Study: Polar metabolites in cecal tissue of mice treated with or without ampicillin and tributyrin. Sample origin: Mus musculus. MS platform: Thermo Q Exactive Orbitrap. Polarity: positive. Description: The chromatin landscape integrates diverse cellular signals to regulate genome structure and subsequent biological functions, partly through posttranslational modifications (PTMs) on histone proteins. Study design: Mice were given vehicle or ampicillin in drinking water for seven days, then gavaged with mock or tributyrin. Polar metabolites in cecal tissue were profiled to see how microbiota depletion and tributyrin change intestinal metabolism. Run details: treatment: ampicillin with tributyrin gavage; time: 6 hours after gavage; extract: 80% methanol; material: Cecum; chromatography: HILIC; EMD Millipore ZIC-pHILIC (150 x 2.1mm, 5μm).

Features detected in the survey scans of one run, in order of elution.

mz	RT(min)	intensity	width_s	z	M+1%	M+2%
513.298	4.84	8.2e4	7	-	-	-
147.076	4.87	4.8e5	9	-	-	-
314.232	4.87	1.9e5	9	1	16	-
318.300	4.87	1.9e5	11	1	19	-
316.248	4.87	1.6e5	9	-	-	-
258.243	4.87	1.6e5	9	-	-	-
154.050	4.87	1.3e5	9	-	-	-
97.076	4.87	8.9e4	9	-	-	-
160.043	4.87	8.5e4	11	-	-	-
136.039	4.87	7.9e4	7	-	-	-
115.050	4.87	5.8e4	9	-	-	-
177.066	4.87	5.8e4	7	-	-	-
468.345	4.87	7.2e5	9	1	32	-
666.433	4.87	5.9e5	7	1	30	-
494.361	4.87	4.9e5	14	1	40	-
694.464	4.87	3.3e5	7	-	-	-
638.401	4.87	3.0e5	7	1	35	-
813.388	4.87	2.2e5	7	1	45	-
753.448	4.87	2.2e5	7	-	-	-
647.508	4.87	2.0e5	7	-	-	-
762.529	4.87	1.6e5	13	-	-	-
624.387	4.87	1.4e5	7	-	-	-
538.350	4.87	1.1e5	9	-	-	-
812.668	4.87	1.0e5	47	-	-	-
678.434	4.87	9.8e4	5	-	-	-
833.587	4.87	8.4e4	62	-	-	-
170.092	4.90	2.3e5	11	1	12	-
330.264	4.90	2.1e5	42	1	17	-
194.139	4.90	1.7e5	11	-	-	-
388.306	4.90	1.1e5	11	1	20	-
386.290	4.90	1.0e5	11	-	-	-
246.134	4.90	8.4e4	14	-	-	-
398.194	4.90	5.8e4	7	-	-	-
839.560	4.90	3.0e5	11	-	-	-
610.371	4.90	1.9e5	9	-	-	-
731.541	4.90	1.5e5	69	-	-	-
603.534	4.90	1.4e5	22	-	-	-
810.526	4.90	1.3e5	7	-	-	-
680.412	4.90	8.2e4	7	-	-	-
125.071	4.93	3.6e5	18	-	-	-
198.149	4.93	2.8e5	13	1	13	-
326.125	4.93	1.8e5	9	-	-	-
196.076	4.93	1.1e5	11	-	-	-
204.069	4.93	1.1e5	13	-	-	-
176.128	4.93	9.6e4	27	-	-	-
284.331	4.93	8.1e4	13	1	23	-
384.274	4.93	7.7e4	11	-	-	-
204.087	4.93	7.1e4	11	-	-	-
228.269	4.93	6.0e4	49	-	-	-
814.556	4.93	3.7e5	13	-	-	-
840.573	4.93	2.8e5	13	1	45	-
691.364	4.93	2.3e5	7	-	-	-
794.604	4.93	2.1e5	60	1	51	-
811.663	4.93	2.0e5	55	-	-	-
477.139	4.93	1.7e5	11	-	-	-
769.556	4.93	1.7e5	78	1	58	-
735.572	4.93	1.5e5	58	-	-	-
702.539	4.93	1.1e5	62	-	-	-
716.521	4.93	1.1e5	67	-	-	-
719.571	4.93	1.0e5	16	-	-	-
729.590	4.93	9.2e4	26	-	-	-
763.531	4.93	8.3e4	9	-	-	-
754.570	4.93	8.2e4	55	-	-	-
580.433	4.93	8.2e4	11	-	-	-
764.558	4.93	6.8e4	60	-	-	-
707.541	4.93	6.4e4	42	-	-	-
625.518	4.93	5.9e4	29	-	-	-
127.050	4.96	4.7e5	11	1	6	-
216.159	4.96	2.6e5	11	1	14	-
250.128	4.96	8.9e4	11	-	-	-
187.096	4.96	7.6e4	15	-	-	-
188.092	4.96	5.8e4	20	-	-	-
813.682	4.96	1.9e5	57	1	48	-
731.605	4.96	1.7e5	40	1	57	-
745.556	4.96	1.6e5	80	-	-	-
790.619	4.96	1.6e5	69	-	-	-
718.573	4.96	1.2e5	26	-	-	-
506.349	4.96	1.1e5	5	-	-	-
796.584	4.96	8.8e4	60	-	-	-
767.540	4.96	7.2e4	76	-	-	-
793.592	4.96	6.7e4	62	-	-	-
785.650	4.96	6.4e4	29	-	-	-
604.538	4.96	6.1e4	9	-	-	-
453.343	4.96	6.0e4	16	-	-	-
443.233	4.96	6.0e4	11	-	-	-
235.119	4.99	3.5e5	15	1	10	-
126.055	4.99	1.2e5	13	-	-	-
87.055	4.99	8.3e4	29	-	-	-
284.295	4.99	7.5e4	18	-	-	-
168.102	4.99	6.3e4	18	-	-	-
243.098	4.99	5.7e4	11	-	-	-
815.634	4.99	8.6e4	49	1	36	-
804.552	4.99	6.6e4	75	-	-	-
498.306	5.03	2.9e5	24	-	-	-
832.584	5.03	1.7e5	71	-	-	-
763.594	5.03	1.4e5	78	-	-	-
728.558	5.03	1.3e5	53	-	-	-
773.587	5.03	1.2e5	75	-	-	-
608.465	5.03	1.2e5	27	-	-	-
740.521	5.03	1.0e5	51	1	52	-
